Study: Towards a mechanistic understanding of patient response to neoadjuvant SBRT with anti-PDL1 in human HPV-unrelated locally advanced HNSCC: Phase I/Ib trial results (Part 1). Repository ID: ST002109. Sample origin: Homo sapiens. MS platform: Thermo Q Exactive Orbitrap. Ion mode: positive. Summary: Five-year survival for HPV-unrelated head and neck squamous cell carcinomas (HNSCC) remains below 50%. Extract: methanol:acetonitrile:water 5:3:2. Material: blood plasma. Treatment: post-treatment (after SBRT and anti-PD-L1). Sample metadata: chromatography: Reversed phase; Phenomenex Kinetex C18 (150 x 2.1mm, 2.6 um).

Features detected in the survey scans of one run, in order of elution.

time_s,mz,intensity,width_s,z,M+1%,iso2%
39,210.062,1.9e5,1,-,-,-
39,233.982,1.9e5,1,-,-,-
39,122.097,1.9e5,1,-,-,-
39,142.048,1.8e5,2,-,-,-
39,157.097,1.7e5,2,-,-,-
39,158.117,1.4e5,2,-,-,-
39,264.950,1.3e5,1,-,-,-
39,236.998,1.3e5,2,-,-,-
39,253.079,1.1e5,1,-,-,-
39,112.051,1.1e5,4,-,-,-
39,171.063,8.9e4,2,-,-,-
39,124.076,8.8e4,11,-,-,-
40,102.536,2.2e5,2,-,-,-
40,154.990,2.1e5,2,-,-,-
40,283.027,2.1e5,2,-,-,-
40,268.154,2.0e5,2,-,-,-
40,152.071,2.0e5,3,-,-,-
40,178.134,1.9e5,1,-,-,-
40,143.050,1.9e5,3,-,-,-
40,192.039,1.8e5,2,-,-,-
40,154.084,1.7e5,2,-,-,-
40,115.039,1.7e5,70,-,-,-
40,210.050,1.6e5,2,-,-,-
40,143.082,1.6e5,4,-,-,-
40,87.093,1.5e5,3,-,-,-
40,130.526,1.4e5,3,-,-,-
40,110.020,1.4e5,4,-,-,-
40,199.046,1.4e5,3,-,-,-
40,131.049,1.3e5,2,-,-,-
40,231.084,1.3e5,2,-,-,-
40,111.537,1.1e5,2,-,-,-
40,174.149,1.1e5,7,-,-,-
40,100.113,1.1e5,2,-,-,-
40,101.060,9.1e4,67,-,-,-
40,115.076,9.1e4,14,-,-,-
40,158.081,7.8e4,41,-,-,-
40,142.086,7.4e4,24,-,-,-
40,97.534,2.3e5,2,-,-,-
40,75.064,2.2e5,5,-,-,-
40,249.045,2.1e5,3,-,-,-
40,187.096,2.1e5,3,-,-,-
40,171.552,2.0e5,3,-,-,-
40,149.060,1.8e5,2,-,-,-
40,227.064,1.7e5,4,-,-,-
40,158.003,1.6e5,2,-,-,-
40,435.058,1.5e5,3,-,-,-
40,111.021,1.5e5,2,-,-,-
40,279.056,1.5e5,2,-,-,-
40,154.123,1.4e5,2,-,-,-
40,199.991,1.4e5,5,-,-,-
40,193.982,1.4e5,2,-,-,-
40,182.985,1.3e5,3,-,-,-
40,158.012,1.3e5,1,-,-,-
40,181.008,1.2e5,2,-,-,-
40,334.978,1.2e5,1,-,-,-
40,385.092,1.1e5,3,-,-,-
40,103.055,9.6e4,2,-,-,-
40,243.027,8.9e4,3,-,-,-
40,310.976,2.4e5,2,-,-,-
40,139.018,2.3e5,2,-,-,-
40,138.906,2.2e5,4,-,-,-
40,319.004,2.2e5,3,-,-,-
40,163.060,2.0e5,6,-,-,-
40,181.026,2.0e5,3,-,-,-
40,306.049,1.9e5,2,-,-,-
40,146.081,1.8e5,32,-,-,-
40,312.952,1.8e5,2,-,-,-
40,140.903,1.6e5,3,-,-,-
40,271.090,1.6e5,4,-,-,-
40,199.069,1.3e5,3,-,-,-
40,656.225,1.3e5,2,-,-,-
40,96.045,1.2e5,18,-,-,-
40,283.263,1.1e5,66,-,-,-
40,112.040,9.8e4,13,-,-,-
40,190.979,9.7e4,1,-,-,-
40,240.180,9.2e4,3,-,-,-
40,146.060,9.2e4,3,-,-,-
41,380.970,2.0e5,2,-,-,-
41,338.985,1.9e5,2,-,-,-
41,222.888,1.2e5,1,-,-,-
41,593.157,7.7e4,11,-,-,-
41,124.938,7.6e4,2,-,-,-
41,296.020,1.1e5,2,-,-,-
41,174.896,9.9e4,2,-,-,-
41,228.232,4.1e4,50,-,-,-
41,262.907,2.7e5,2,-,-,-
41,582.207,1.7e5,5,1,52,31
41,278.881,9.6e4,3,-,-,-
41,127.075,5.4e4,2,-,-,-
41,657.227,5.4e4,2,-,-,-
41,332.206,4.8e4,7,-,-,-
42,110.060,2.4e5,68,-,-,-
42,261.037,1.8e5,3,-,-,-
42,97.077,1.6e5,9,-,-,-
42,102.092,1.6e5,12,-,-,-
42,112.076,7.6e4,66,-,-,-
42,240.925,7.5e4,4,-,-,-
42,316.994,6.6e4,2,-,-,-
42,146.053,5.8e4,62,-,-,-
42,115.051,5.6e4,48,-,-,-
42,166.072,5.1e4,3,-,-,-
42,203.102,4.5e4,4,-,-,-
42,212.043,4.3e4,3,-,-,-
42,201.087,4.2e4,2,-,-,-
42,84.058,1.4e5,6,-,-,-
42,156.984,1.4e5,9,-,-,-
42,144.138,4.5e4,10,-,-,-
42,112.087,4.4e4,43,-,-,-
42,129.102,4.3e4,4,-,-,-
42,113.108,4.3e4,4,-,-,-
43,100.989,7.5e4,4,-,-,-
43,594.158,4.2e4,7,-,-,-
43,329.030,4.0e4,1,-,-,-
43,262.139,1.7e5,3,-,-,-
43,187.071,1.2e5,5,-,-,-
43,246.090,6.2e4,3,-,-,-
43,385.980,6.1e4,3,-,-,-
43,288.004,5.4e4,3,-,-,-
43,116.995,5.1e4,4,-,-,-
43,374.097,3.9e4,8,-,-,-
43,165.031,1.8e5,67,-,-,-
43,90.092,1.7e5,29,-,-,-
43,181.071,1.2e5,9,-,-,-
43,154.086,8.7e4,10,-,-,-
43,122.060,7.4e4,57,-,-,-
43,160.060,6.4e4,4,-,-,-
43,170.081,5.5e4,65,-,-,-
43,75.045,5.2e4,5,-,-,-
43,185.154,4.2e4,39,-,-,-
43,174.113,3.6e4,31,-,-,-
43,226.128,2.8e4,4,-,-,-
43,237.221,2.6e4,5,-,-,-
44,201.984,2.8e5,4,-,-,-
44,218.984,1.2e5,5,-,-,-
44,325.977,7.7e4,4,-,-,-
44,359.957,7.5e4,6,-,-,-
44,158.981,4.8e4,8,-,-,-
44,180.069,4.6e4,3,-,-,-
44,139.087,4.3e4,57,-,-,-
44,203.007,3.4e4,2,-,-,-
44,127.112,3.3e4,52,-,-,-
44,209.154,2.8e4,17,-,-,-
44,207.032,2.4e4,3,-,-,-
44,323.980,2.2e5,4,-,-,-
44,84.056,1.8e5,67,-,-,-
44,150.039,7.4e4,6,-,-,-
44,317.056,6.7e4,4,-,-,-
44,361.954,5.2e4,4,-,-,-
44,241.216,4.9e4,65,-,-,-
44,224.067,4.8e4,41,-,-,-
44,168.961,4.6e4,8,-,-,-
44,120.012,4.5e4,5,-,-,-
44,419.177,3.9e4,5,-,-,-
44,197.154,3.6e4,57,-,-,-
44,150.091,3.0e4,3,-,-,-
44,485.112,2.9e4,3,-,-,-
44,297.242,2.9e4,9,-,-,-
44,174.128,2.8e4,7,-,-,-
44,142.123,2.6e4,7,-,-,-
44,355.070,1.7e5,67,-,-,-
44,445.120,1.7e5,69,-,-,-
44,464.131,1.2e5,67,-,-,-
44,337.996,5.1e4,9,-,-,-
44,373.160,4.7e4,3,-,-,-
44,182.104,3.9e4,7,-,-,-
44,112.062,3.7e4,42,-,-,-
44,668.176,3.0e4,7,-,-,-
44,451.203,3.0e4,2,-,-,-
44,360.150,2.9e4,4,-,-,-
45,519.139,8.1e4,41,1,48,33
45,357.066,2.9e4,4,-,-,-
45,255.232,1.1e5,68,1,17,-
45,443.986,3.4e4,12,-,-,-
45,172.170,3.3e4,4,-,-,-
45,135.117,2.9e4,7,-,-,-
45,465.968,2.8e4,2,-,-,-
45,314.096,2.7e4,2,-,-,-
45,200.092,2.1e4,2,-,-,-
46,307.113,3.1e4,2,-,-,-
46,241.179,2.4e4,5,-,-,-
46,215.066,1.5e5,6,-,-,-
46,117.103,8.7e4,8,-,-,-
46,203.081,2.8e4,3,-,-,-
46,165.091,2.6e4,5,-,-,-
48,123.117,3.9e4,63,-,-,-
48,235.169,2.0e4,4,-,-,-
48,150.091,1.8e4,2,-,-,-
48,159.084,6.0e4,51,-,-,-
48,149.027,5.3e4,7,-,-,-
48,192.032,5.1e4,5,-,-,-
48,137.060,3.5e4,62,-,-,-
48,338.050,3.4e4,3,-,-,-
48,713.066,3.3e4,4,-,-,-
48,168.049,2.7e4,5,-,-,-
48,340.047,2.5e4,3,-,-,-
48,196.097,2.4e4,3,-,-,-
48,87.081,5.8e4,50,-,-,-
48,201.148,2.5e4,4,-,-,-
48,113.097,2.4e4,3,-,-,-
48,71.050,2.3e4,4,-,-,-
49,89.072,3.3e4,20,-,-,-
49,715.063,2.4e4,2,-,-,-
49,133.968,5.2e4,9,-,-,-
49,204.063,5.1e4,7,-,-,-
49,115.958,4.5e4,9,-,-,-
49,112.896,3.6e4,4,-,-,-
49,170.958,3.4e4,6,-,-,-
49,174.995,3.3e4,9,-,-,-
49,150.055,2.3e4,8,-,-,-
49,389.973,2.3e4,4,-,-,-
49,121.040,2.2e4,2,-,-,-
49,213.148,2.1e4,4,-,-,-
49,206.067,2.0e4,3,-,-,-
50,231.061,6.5e4,4,-,-,-
50,169.097,6.2e4,4,-,-,-
50,141.006,2.3e4,3,-,-,-
50,107.086,2.2e4,8,-,-,-
50,192.000,2.1e4,3,-,-,-
50,195.968,3.4e4,10,-,-,-
50,245.027,2.5e4,2,-,-,-
50,174.076,2.4e4,4,-,-,-
50,315.080,1.7e5,10,-,-,-
50,192.069,3.6e4,5,-,-,-
50,240.071,3.4e4,5,-,-,-
50,86.026,2.6e4,4,-,-,-
50,125.043,2.3e4,6,-,-,-
51,174.034,6.0e4,4,-,-,-
51,205.029,5.9e4,4,-,-,-
51,230.990,5.2e4,4,-,-,-
51,202.029,4.6e4,15,-,-,-
51,176.030,4.0e4,13,-,-,-
51,189.959,3.6e4,40,-,-,-
51,252.972,3.4e4,2,-,-,-
51,230.982,3.2e4,2,-,-,-
51,236.998,1.3e5,5,-,-,-
51,175.024,1.1e5,4,-,-,-
51,119.049,8.7e4,7,-,-,-
51,139.003,6.8e4,4,-,-,-
51,97.534,3.3e4,7,-,-,-
51,190.988,3.2e4,12,-,-,-
51,121.065,2.6e4,9,-,-,-
51,109.076,3.3e4,59,-,-,-
51,317.056,3.1e4,6,-,-,-
51,130.078,2.9e4,8,-,-,-
51,133.100,2.7e4,9,-,-,-
51,241.154,2.4e4,4,-,-,-
51,130.159,2.4e4,2,-,-,-
52,193.034,1.9e5,4,-,-,-
52,129.018,1.9e5,5,-,-,-
52,147.029,1.5e5,4,-,-,-
52,242.982,1.2e5,7,-,-,-
52,147.044,7.6e4,8,-,-,-
52,166.058,5.6e4,7,-,-,-
52,111.092,5.1e4,56,-,-,-
52,157.013,4.4e4,4,-,-,-
52,109.065,2.8e4,4,-,-,-
52,141.102,2.5e4,11,-,-,-
52,172.977,2.5e5,15,-,-,-
52,149.953,8.4e4,13,-,-,-
52,111.044,7.9e4,68,-,-,-
52,307.113,4.2e4,8,-,-,-
52,111.008,4.0e4,3,-,-,-
52,182.029,3.6e4,9,-,-,-
52,88.113,3.3e4,11,-,-,-
52,115.029,3.1e4,2,-,-,-
52,182.948,3.1e4,5,-,-,-
52,167.081,3.0e4,11,-,-,-
53,144.982,4.4e4,49,-,-,-
53,162.058,9.2e4,13,-,-,-
53,100.511,2.9e4,6,-,-,-
53,188.128,2.8e4,3,-,-,-
53,196.008,2.7e4,10,-,-,-
53,359.028,2.6e4,4,-,-,-
53,101.035,3.0e4,41,-,-,-
54,102.536,1.1e5,9,-,-,-
54,168.013,6.4e4,14,-,-,-
54,137.988,1.2e5,39,-,-,-
54,87.092,8.4e4,24,-,-,-
54,214.004,7.4e4,15,-,-,-
54,135.003,6.5e4,38,-,-,-
54,151.950,4.7e4,14,-,-,-
54,111.541,3.7e4,5,-,-,-
54,153.948,3.6e4,11,-,-,-
54,536.165,3.2e4,36,-,-,-
54,213.148,3.0e4,4,-,-,-
54,294.101,2.8e4,13,-,-,-
54,269.107,2.6e4,5,-,-,-
54,195.968,2.4e4,4,-,-,-
55,279.159,2.8e5,67,-,-,-
55,190.979,1.4e5,12,-,-,-
55,200.972,1.3e5,56,-,-,-
55,324.217,8.8e4,24,-,-,-
55,169.977,8.0e4,40,-,-,-
55,192.976,7.9e4,13,-,-,-
55,184.986,7.5e4,39,-,-,-
55,129.046,7.1e4,65,-,-,-
55,199.046,6.8e4,9,-,-,-
55,167.963,5.9e4,13,-,-,-
55,111.520,5.5e4,45,-,-,-
55,194.975,5.4e4,14,-,-,-
55,315.093,5.2e4,34,-,-,-
55,360.151,4.4e4,23,-,-,-
55,126.066,4.4e4,62,-,-,-
55,169.960,3.4e4,12,-,-,-
55,150.027,3.1e4,47,-,-,-
55,389.973,3.1e4,12,-,-,-
55,168.102,3.0e4,11,-,-,-
55,133.099,2.8e4,2,-,-,-
55,730.244,2.8e4,4,-,-,-
55,225.185,2.7e4,7,-,-,-
55,613.163,2.5e4,3,-,-,-
55,142.123,2.2e4,3,-,-,-
55,141.091,6.9e4,66,-,-,-
55,205.086,6.4e4,46,-,-,-
55,113.024,4.2e4,51,-,-,-
55,199.133,3.7e4,16,-,-,-
55,140.082,3.6e4,46,-,-,-
55,197.117,2.8e4,9,-,-,-
55,156.138,2.6e4,6,-,-,-
55,113.108,2.6e4,19,-,-,-
55,162.007,2.4e4,6,-,-,-
56,224.063,1.4e5,67,-,-,-
56,235.133,4.0e4,54,-,-,-
56,299.258,3.3e4,50,-,-,-
56,269.247,3.0e4,15,-,-,-
56,211.169,2.9e4,42,-,-,-
56,190.993,2.8e4,4,-,-,-
56,82.015,2.5e4,3,-,-,-
56,227.164,2.4e4,3,-,-,-
56,221.117,2.3e4,3,-,-,-
56,684.203,3.1e4,15,-,-,-
56,187.133,2.8e4,39,-,-,-
56,102.014,5.2e4,45,-,-,-
57,73.029,2.5e4,8,-,-,-
57,111.021,1.9e5,43,-,-,-
57,114.972,8.4e4,43,-,-,-
57,139.988,6.0e4,41,-,-,-
57,110.009,4.2e4,49,-,-,-
57,217.105,3.5e4,7,-,-,-
57,159.065,3.1e4,6,-,-,-
57,167.081,3.0e4,9,-,-,-
57,658.225,2.7e4,12,-,-,-
57,130.077,2.2e4,3,-,-,-
58,262.038,7.6e4,5,-,-,-
58,121.040,3.5e4,11,-,-,-
58,137.071,3.2e4,54,-,-,-
58,129.055,1.1e5,2,-,-,-
58,140.071,6.7e4,48,-,-,-
58,186.112,3.0e4,12,-,-,-
58,103.087,2.9e4,40,-,-,-
59,87.045,8.0e4,61,-,-,-
59,99.513,7.5e4,39,-,-,-
59,199.029,6.4e4,46,-,-,-
59,152.036,3.5e4,36,-,-,-
59,174.128,2.9e4,13,-,-,-
60,107.071,2.9e4,42,-,-,-
60,90.977,2.6e4,3,-,-,-
60,129.074,2.4e4,10,-,-,-
60,71.050,2.2e4,10,-,-,-
60,132.004,2.3e4,10,-,-,-
60,207.033,2.8e4,24,-,-,-
60,539.146,2.1e4,4,-,-,-
61,151.035,2.9e5,47,-,-,-
61,153.066,2.8e5,14,-,-,-
61,218.139,2.3e5,6,-,-,-
61,130.008,2.2e5,45,-,-,-
61,85.077,2.2e5,48,-,-,-
61,154.990,2.1e5,55,-,-,-
61,128.951,1.8e5,40,-,-,-
61,145.035,1.5e5,46,-,-,-
61,226.084,1.1e5,11,-,-,-
61,112.018,8.0e4,40,-,-,-
61,153.998,7.9e4,23,-,-,-
61,194.118,7.2e4,6,-,-,-
61,126.103,6.5e4,40,-,-,-
61,98.072,5.9e4,55,-,-,-
61,173.030,5.8e4,45,-,-,-
61,111.985,5.5e4,39,-,-,-
61,97.040,4.5e4,62,-,-,-
61,153.033,4.4e4,47,-,-,-
61,141.983,4.2e4,40,-,-,-
61,104.031,4.2e4,19,-,-,-
61,332.119,4.0e4,52,-,-,-
61,178.991,3.7e4,50,-,-,-
61,184.097,3.6e4,16,-,-,-
61,185.023,3.4e4,36,-,-,-
61,198.053,3.4e4,10,-,-,-
61,82.066,3.4e4,24,-,-,-
61,100.012,3.2e4,35,-,-,-
61,180.066,3.1e4,42,-,-,-
61,130.159,3.0e4,14,-,-,-
61,196.097,2.9e4,4,-,-,-
61,121.101,2.9e4,32,-,-,-
61,127.059,2.7e4,25,-,-,-
61,263.149,2.5e4,6,-,-,-
61,182.058,2.4e4,6,-,-,-
61,82.015,2.4e4,7,-,-,-
61,225.185,2.3e4,6,-,-,-
61,171.034,9.4e4,43,-,-,-
61,125.043,2.9e4,18,-,-,-
